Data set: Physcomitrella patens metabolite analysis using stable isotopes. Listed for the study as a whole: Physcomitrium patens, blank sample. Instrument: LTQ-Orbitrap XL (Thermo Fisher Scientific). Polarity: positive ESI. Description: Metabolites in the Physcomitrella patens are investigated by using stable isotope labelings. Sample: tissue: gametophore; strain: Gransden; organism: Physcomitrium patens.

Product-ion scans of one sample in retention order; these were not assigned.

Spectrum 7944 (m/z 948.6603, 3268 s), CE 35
313.367:83 337.220:43 575.458:100 593.504:8 737.497:2 786.508:3 807.163:2 849.642:2

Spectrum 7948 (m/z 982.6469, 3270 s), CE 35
334.375:33 349.213:36 371.802:50 431.136:16 469.422:70 485.090:62 507.806:55 563.337:56 687.536:44 761.739:100 801.765:46 807.239:67 842.675:68 938.661:98

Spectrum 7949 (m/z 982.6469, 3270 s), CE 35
368.891:69 431.081:72 486.821:16 509.287:16 586.571:71 659.246:46 703.447:36 785.812:38 843.582:33 916.252:100 965.493:60

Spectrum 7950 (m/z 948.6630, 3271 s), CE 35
313.253:79 337.236:42 575.363:100 593.423:14 626.162:2 785.358:2 786.429:2

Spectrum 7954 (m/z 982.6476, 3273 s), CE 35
337.238:67 368.859:32 372.049:25 447.045:36 452.940:70 553.363:55 563.336:57 583.358:35 593.413:33 601.566:19 603.480:16 609.056:22 623.817:56 641.611:95 661.812:25 759.748:42 782.516:100 795.564:50 870.680:52 884.855:78 912.361:41 964.518:84

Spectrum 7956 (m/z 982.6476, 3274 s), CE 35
337.192:13 642.380:81 680.797:44 689.590:17 727.485:7 737.472:36 772.981:100 779.234:15 797.973:26 865.388:71 895.902:45 915.687:36

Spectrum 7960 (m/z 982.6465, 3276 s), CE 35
281.075:15 307.207:20 345.388:25 423.484:24 445.347:15 511.287:55 565.182:34 587.541:52 590.548:25 592.520:20 616.362:37 639.203:24 641.673:18 653.493:47 657.991:22 685.660:40 725.566:32 753.220:41 759.670:17 780.406:14 781.752:100 784.697:45 802.143:48 802.759:68 905.120:40 922.832:21 929.332:74 964.333:60

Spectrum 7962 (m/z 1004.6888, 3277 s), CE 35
409.182:30 453.699:33 581.499:15 623.120:37 669.340:89 699.745:34 820.642:40 825.295:35 840.207:24 845.602:96 853.439:21 877.796:61 900.706:37 906.583:20 914.314:100 936.219:42 986.603:27

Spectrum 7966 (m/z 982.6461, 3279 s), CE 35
339.343:14 473.121:22 500.461:11 641.863:69 656.467:13 671.438:23 770.440:32 799.711:26 819.192:22 820.389:69 869.477:28 898.360:33 932.486:100 963.857:38

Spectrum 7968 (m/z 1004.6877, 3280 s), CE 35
572.315:100 575.578:36 622.264:79 627.236:33 683.607:21 693.501:55 694.620:58 695.637:49 702.564:23 716.433:75 831.873:46 890.419:34 901.284:54 944.735:79 986.569:73

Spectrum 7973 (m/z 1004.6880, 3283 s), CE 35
325.341:24 347.113:56 373.457:21 551.304:25 563.513:54 575.559:80 576.555:46 681.540:62 792.641:95 803.456:25 806.915:44 811.234:15 848.574:74 871.394:39 884.066:100 902.923:44 931.844:63 967.860:44

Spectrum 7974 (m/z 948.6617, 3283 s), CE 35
313.319:67 337.288:41 575.381:100 593.481:7

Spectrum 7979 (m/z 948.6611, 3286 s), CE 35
313.265:65 337.304:39 575.349:100 593.407:11 898.624:3

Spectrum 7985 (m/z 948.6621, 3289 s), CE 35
313.324:91 337.183:54 575.495:100 592.989:5 593.775:3

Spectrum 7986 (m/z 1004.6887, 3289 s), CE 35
307.277:43 544.284:51 575.467:70 609.263:55 645.149:26 658.705:67 675.519:28 681.647:55 689.527:30 690.635:72 715.185:45 724.166:17 725.764:35 785.836:13 792.025:13 829.234:50 836.670:58 857.067:100 861.901:57 873.653:23 937.262:20 954.176:25 985.655:51

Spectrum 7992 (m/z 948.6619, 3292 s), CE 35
313.291:81 319.085:3 330.922:2 337.370:48 575.358:100 593.175:7 737.354:2 899.515:3

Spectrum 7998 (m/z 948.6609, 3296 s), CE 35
313.290:78 337.277:46 574.895:5 575.534:100 593.443:10 904.580:2 930.149:2

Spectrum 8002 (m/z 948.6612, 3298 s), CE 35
313.280:73 337.317:41 575.483:100 593.132:5 737.182:3 786.313:3 931.683:3

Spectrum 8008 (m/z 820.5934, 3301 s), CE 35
266.803:6 285.217:5 298.203:5 335.197:5 337.280:23 359.126:4 361.061:5 370.682:9 379.201:5 405.320:2 457.339:4 467.217:4 480.143:12 508.670:3 510.280:5 557.621:4 589.381:3 615.899:12 623.630:20 632.404:3 639.890:2 641.453:100 660.645:6 784.740:5 785.414:24 802.710:15

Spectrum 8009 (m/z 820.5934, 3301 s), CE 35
255.073:9 311.129:32 336.395:34 365.389:23 371.847:9 393.299:27 402.413:26 462.514:13 483.083:14 513.672:17 515.130:40 549.666:45 575.286:36 623.700:68 624.612:45 641.326:37 642.459:100 647.601:29 648.701:12 660.480:68 668.256:36 751.043:10 773.597:36 786.129:12 804.657:30

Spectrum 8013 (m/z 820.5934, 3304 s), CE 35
285.050:3 287.173:3 337.166:55 361.193:8 364.428:4 401.483:4 449.419:11 451.327:9 477.269:3 499.234:8 529.765:6 531.702:5 535.458:4 537.470:3 549.616:7 605.672:9 609.206:5 623.423:16 641.469:100 674.059:4 719.532:6 764.811:4 785.297:14 789.680:4 800.562:4 802.170:6 803.061:16 803.848:4

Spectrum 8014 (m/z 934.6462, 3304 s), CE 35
313.330:100 337.254:58 411.143:11 519.197:11 567.623:9 575.461:44 576.559:17 592.694:43 593.369:14 594.759:20 607.227:16 608.474:19 630.251:20 662.574:9 675.213:11 683.472:16 696.644:9 709.390:12 739.542:13 804.323:15 815.490:10 853.335:11 857.539:9 867.019:9 891.390:9 902.436:12 906.555:10 916.610:46

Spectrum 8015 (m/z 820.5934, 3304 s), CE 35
230.174:7 281.047:9 309.007:13 337.831:49 403.389:6 407.748:14 448.464:7 477.395:6 484.593:6 499.457:4 527.723:10 540.358:3 577.021:2 596.522:15 598.309:12 624.437:37 641.820:44 642.611:100 684.563:13 685.551:3 687.556:14 711.200:6 731.365:45 756.349:19 768.558:4 771.905:14 786.093:14 800.627:5

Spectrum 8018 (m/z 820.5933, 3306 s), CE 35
287.299:2 337.279:49 339.317:2 361.370:6 499.140:3 549.357:4 623.539:16 640.855:8 641.461:100 785.256:9 803.017:4

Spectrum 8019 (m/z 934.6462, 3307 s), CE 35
291.312:16 301.290:14 303.063:31 313.241:100 319.284:15 395.741:20 555.370:69 564.262:32 575.566:95 591.367:52 621.425:13 627.498:30 653.442:15 671.566:41 683.718:20 684.601:21 698.412:29 707.173:23 709.706:21 752.125:48 767.695:42 786.588:27 791.010:41 798.990:13 843.512:15 873.279:15 885.652:24 917.420:37

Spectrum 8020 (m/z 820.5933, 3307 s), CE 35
330.383:6 337.326:67 338.306:15 361.282:10 383.230:7 395.435:8 398.269:8 416.277:12 423.466:8 439.120:6 440.113:14 445.412:16 477.323:18 493.220:12 504.527:11 550.098:8 587.302:9 609.185:7 609.821:8 624.495:7 641.895:71 642.667:100 647.436:8 755.732:11 785.547:6 789.822:8 803.576:11 804.359:19

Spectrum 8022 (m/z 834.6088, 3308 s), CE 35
269.231:6 287.308:11 293.203:3 337.313:100 360.808:2 361.409:8 489.454:3 529.277:5 549.535:6 557.303:3 623.582:25 641.501:57 802.750:3

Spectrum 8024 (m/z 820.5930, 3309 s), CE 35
287.237:2 337.239:50 361.265:5 499.269:2 549.577:3 623.477:15 641.505:100 785.381:7 803.247:2

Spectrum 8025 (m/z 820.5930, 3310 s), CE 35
266.916:7 283.065:12 336.234:5 337.378:40 362.331:12 408.488:5 437.851:7 448.860:5 475.374:6 485.345:7 506.308:15 518.403:11 549.376:9 564.911:18 624.283:20 641.347:30 642.318:100 642.960:18 662.485:5 689.167:24 695.652:7 712.449:5 761.292:11 767.880:12 783.608:8 786.014:12 794.431:6 802.847:7

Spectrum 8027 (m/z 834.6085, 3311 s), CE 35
245.202:3 267.254:2 287.318:12 337.207:100 339.363:2 361.204:11 515.477:3 529.567:3 531.447:4 549.399:8 557.436:2 623.457:28 641.394:84 749.419:4 785.300:5

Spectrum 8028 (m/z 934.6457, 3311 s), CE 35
305.124:67 313.231:43 314.213:44 425.462:67 480.472:22 491.427:22 522.508:26 589.362:70 607.393:25 643.490:67 655.309:100 659.469:50 676.018:75 701.547:58 719.759:96 736.789:91 782.136:36 805.031:23 818.855:93 819.457:76 849.745:71 861.584:78 867.742:27 869.988:61 875.739:26 885.179:50 885.799:45 917.869:42

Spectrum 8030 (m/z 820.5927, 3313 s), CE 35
287.270:2 337.259:48 361.366:5 499.202:3 549.457:3 623.619:13 641.446:100 785.513:8

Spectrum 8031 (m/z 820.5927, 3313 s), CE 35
287.047:17 311.322:11 325.203:5 337.399:36 338.311:26 339.280:12 353.699:11 361.127:8 380.277:5 405.272:5 452.447:5 466.108:7 523.180:5 605.709:4 609.711:5 610.451:4 623.541:15 624.488:17 641.182:42 642.518:100 657.696:3 705.484:10 719.245:11 725.357:8 760.225:6 786.703:15 801.725:8 803.184:5

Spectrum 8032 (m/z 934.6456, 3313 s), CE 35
313.233:100 319.118:12 327.234:20 337.242:15 543.171:17 553.289:24 575.705:45 579.697:16 592.511:22 593.362:38 613.517:23 615.646:19 617.421:16 625.581:19 637.414:62 655.453:20 677.461:21 737.383:24 765.346:17 784.530:19 830.679:25 835.767:27 867.643:17 879.753:51 884.386:16 899.118:28 906.619:34 916.720:32

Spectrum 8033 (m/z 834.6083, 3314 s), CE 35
269.282:10 287.353:14 337.288:100 339.346:6 351.369:2 361.362:13 465.316:2 499.322:3 549.453:11 623.494:24 641.531:79

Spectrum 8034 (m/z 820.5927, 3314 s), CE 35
339.287:29 347.165:9 363.101:25 379.284:29 443.341:13 467.148:15 517.075:41 523.602:46 524.310:8 550.483:11 572.576:13 609.950:17 625.906:13 641.956:41 643.251:100 655.482:25 664.546:74 703.084:40 716.734:40 719.602:46 754.537:28 773.455:45 786.411:48 787.387:39 790.708:20 791.675:10 805.274:60

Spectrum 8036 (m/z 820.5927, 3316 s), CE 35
287.239:3 337.278:47 361.217:4 499.177:3 549.513:4 623.448:14 641.379:100 785.442:7

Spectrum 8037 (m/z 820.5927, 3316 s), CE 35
285.302:19 337.341:100 338.327:57 359.165:14 456.851:16 492.416:24 494.413:38 505.256:20 511.487:18 529.494:24 544.141:16 549.513:9 591.490:17 613.456:16 624.550:8 639.529:7 641.459:62 642.537:47 650.844:14 674.923:8 703.209:13 739.498:17 753.487:25 754.641:19 761.495:15 771.472:14 786.106:49 789.272:41

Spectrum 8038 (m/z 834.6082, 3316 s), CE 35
263.272:2 267.331:2 269.289:10 275.289:3 287.229:17 337.265:100 339.179:4 361.228:13 437.384:2 465.191:2 489.401:3 503.357:4 531.484:3 549.486:9 623.537:25 641.385:75 785.240:3 798.760:2

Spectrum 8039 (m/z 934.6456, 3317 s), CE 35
332.169:21 349.423:7 522.387:17 529.029:71 558.926:53 575.629:70 579.227:14 620.250:12 653.793:88 654.433:42 695.705:85 751.554:70 760.537:24 783.596:10 785.835:27 846.347:32 849.744:12 866.266:99 874.502:100 885.431:30 897.803:60

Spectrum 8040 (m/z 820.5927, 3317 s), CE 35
255.139:23 281.228:13 287.111:20 289.282:26 351.337:17 363.370:23 520.111:19 550.203:12 551.248:74 559.497:12 587.604:22 609.373:16 625.578:50 641.662:53 643.047:84 643.773:73 649.347:12 701.592:12 717.250:16 723.397:15 737.100:35 753.693:33 755.365:100 762.714:34 772.503:35 773.398:45 786.994:27 804.469:19

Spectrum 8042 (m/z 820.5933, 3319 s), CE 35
287.273:3 337.307:51 339.297:2 361.249:5 499.381:3 549.484:3 623.461:20 641.395:100 785.258:9 803.198:2

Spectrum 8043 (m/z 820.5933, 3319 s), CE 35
281.232:6 288.262:7 337.243:100 438.354:10 439.980:5 445.701:11 468.658:6 490.203:10 508.535:4 511.018:10 530.304:7 546.578:13 547.674:8 564.749:12 590.627:7 610.244:12 624.427:24 641.966:66 642.673:73 644.557:14 647.278:6 703.540:11 724.286:8 753.420:4 763.305:12 771.541:7 772.831:22 803.734:26

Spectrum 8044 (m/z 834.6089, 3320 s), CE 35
269.320:9 285.313:4 287.149:10 337.319:100 361.314:22 363.354:2 365.379:2 437.136:3 447.426:2 499.341:4 505.707:2 515.672:2 531.549:3 543.599:3 547.180:2 549.611:12 567.395:7 605.612:2 623.366:28 641.375:88 785.416:4 803.593:3

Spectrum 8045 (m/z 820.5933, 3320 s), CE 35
321.105:20 338.743:26 381.237:31 419.451:38 471.302:31 473.325:20 500.541:33 512.569:30 526.107:88 541.386:56 543.146:41 570.466:24 587.148:64 593.681:84 601.541:24 611.461:19 643.685:91 665.774:77 690.421:58 707.693:27 718.509:64 724.736:100 735.520:25 755.883:33 769.550:64 772.904:25 787.003:49 804.580:28

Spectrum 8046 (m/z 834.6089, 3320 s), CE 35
269.273:8 285.306:3 287.235:12 288.149:9 320.302:5 337.267:100 338.359:36 339.275:5 353.261:2 359.330:3 360.418:5 361.216:15 505.257:3 514.507:2 525.415:2 531.407:6 549.439:5 550.484:6 568.790:2 623.571:23 624.451:14 641.431:87 642.518:58 785.542:4 786.460:2

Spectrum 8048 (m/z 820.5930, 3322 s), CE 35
287.309:3 337.291:45 339.337:2 361.342:4 499.304:3 549.489:3 623.489:17 641.384:100 785.255:8 803.106:3

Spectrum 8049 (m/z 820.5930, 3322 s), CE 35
251.021:9 267.064:8 296.078:12 338.361:22 351.137:7 354.915:9 407.244:22 415.490:8 444.698:8 472.259:14 475.403:8 507.227:10 516.292:21 549.565:8 558.205:20 591.678:17 619.536:21 624.432:19 641.848:54 642.482:100 649.530:10 692.562:14 743.434:9 748.357:10 756.426:5 786.172:13 788.787:5 801.669:22

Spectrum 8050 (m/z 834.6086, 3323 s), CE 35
269.312:8 287.205:11 337.327:100 361.316:15 363.345:3 499.459:3 529.231:3 531.412:2 549.551:10 623.430:20 641.364:86

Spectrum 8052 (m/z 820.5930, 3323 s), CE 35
283.021:21 287.825:41 338.414:93 355.062:15 356.216:17 382.710:21 405.350:15 407.237:29 495.524:37 535.235:15 545.480:58 551.134:16 588.791:24 624.763:59 625.763:100 641.817:25 643.376:26 653.719:17 655.628:37 681.375:37 707.359:21 729.516:19 755.478:39 759.086:32 772.883:50 773.655:18 782.493:47 804.373:40

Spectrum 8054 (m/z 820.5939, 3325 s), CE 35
287.322:4 337.280:44 361.341:4 499.154:2 549.594:3 623.512:16 641.384:100 767.383:2 785.455:7
